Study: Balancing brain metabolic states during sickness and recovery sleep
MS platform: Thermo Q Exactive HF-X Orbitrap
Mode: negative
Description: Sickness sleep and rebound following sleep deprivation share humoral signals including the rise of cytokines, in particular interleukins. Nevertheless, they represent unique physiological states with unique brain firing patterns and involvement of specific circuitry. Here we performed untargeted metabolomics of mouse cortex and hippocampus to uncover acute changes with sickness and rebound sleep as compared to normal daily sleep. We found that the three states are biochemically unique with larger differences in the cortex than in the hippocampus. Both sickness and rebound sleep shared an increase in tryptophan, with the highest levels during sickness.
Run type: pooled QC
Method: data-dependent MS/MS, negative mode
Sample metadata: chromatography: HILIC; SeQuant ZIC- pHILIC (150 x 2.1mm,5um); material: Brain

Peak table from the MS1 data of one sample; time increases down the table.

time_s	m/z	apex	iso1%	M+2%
344	156.895	6.4e5	-	-
345	216.854	5.1e6	-	-
345	111.009	1.0e6	-	-
346	115.076	5.7e6	-	-
346	138.020	4.1e6	-	-
346	130.087	1.4e6	-	-
347	121.029	4.8e6	-	-
347	115.040	1.1e6	-	-
347	107.923	9.5e5	-	-
347	118.927	1.5e6	-	-
347	106.041	6.6e5	-	-
350	137.104	2.7e6	-	-
350	111.009	1.0e6	-	-
351	101.061	5.2e6	-	-
351	84.009	1.3e6	-	-
352	216.854	5.2e6	-	-
352	178.844	3.6e6	-	-
352	180.842	3.4e6	-	-
352	135.066	2.5e6	-	-
352	107.923	1.7e6	-	-
352	134.047	1.0e6	-	-
352	169.098	7.9e5	-	-
353	87.045	4.0e6	-	-
354	118.927	1.7e6	-	-
354	78.919	1.0e6	-	-
355	80.917	1.3e6	-	-
355	76.970	8.1e5	-	-
357	199.038	1.4e6	-	-
357	85.029	1.3e6	-	-
358	121.029	4.7e6	-	-
358	138.020	4.2e6	-	-
358	128.035	1.1e6	-	-
358	162.893	9.9e5	-	-
360	115.076	5.7e6	-	-
360	171.139	1.8e6	-	-
360	136.101	5.1e5	-	-
361	143.108	3.8e6	-	-
361	143.915	7.9e5	-	-
361	76.970	7.6e5	-	-
361	132.030	5.0e5	-	-
362	89.024	2.6e6	-	-
362	116.926	5.0e5	-	-
363	116.918	5.1e5	-	-
364	107.923	1.4e6	-	-
364	178.072	5.2e5	-	-
364	116.939	4.7e5	-	-
365	115.076	5.6e6	-	-
365	121.029	4.7e6	-	-
365	112.986	8.7e5	-	-
365	264.109	5.0e5	-	-
366	91.022	5.5e6	-	-
366	101.061	5.0e6	-	-
366	143.108	3.6e6	-	-
366	129.092	2.7e6	-	-
366	138.020	4.1e6	-	-
366	84.009	1.3e6	-	-
367	95.980	9.4e5	-	-
367	106.041	5.2e5	-	-
368	135.066	2.7e6	-	-
368	89.024	2.7e6	-	-
368	128.035	1.4e6	-	-
368	134.047	9.4e5	-	-
370	174.957	5.9e5	-	-
371	118.927	1.8e6	-	-
371	84.009	1.3e6	-	-
372	217.854	1.6e6	6	-
372	162.893	8.9e5	-	-
372	76.970	8.6e5	-	-
372	99.926	7.1e5	-	-
372	138.020	4.1e6	-	-
372	143.108	3.8e6	-	-
372	288.929	3.1e6	-	-
372	316.779	1.8e6	30	-
372	134.895	8.0e5	-	-
372	116.939	4.7e5	-	-
373	121.029	4.6e6	-	-
373	85.029	1.1e6	-	-
373	292.837	5.2e5	19	-
374	118.918	7.0e5	-	-
374	147.030	5.6e5	-	-
375	106.041	5.8e5	-	-
376	85.029	1.2e6	-	-
377	101.061	5.0e6	-	-
377	138.020	4.0e6	-	-
377	118.927	1.8e6	-	-
377	84.009	1.3e6	4	-
378	135.031	2.6e6	5	-
378	115.040	1.0e6	-	-
379	129.092	2.8e6	-	-
379	130.087	6.0e6	-	-
379	115.076	5.7e6	-	-
379	121.029	4.7e6	-	-
379	102.056	7.7e5	-	-
380	87.045	4.0e6	-	-
380	151.026	3.5e6	-	-
380	73.029	2.5e6	-	-
380	298.963	2.1e6	-	-
380	76.970	9.0e5	-	-
381	95.980	1.0e6	-	-
381	134.895	9.4e5	-	-
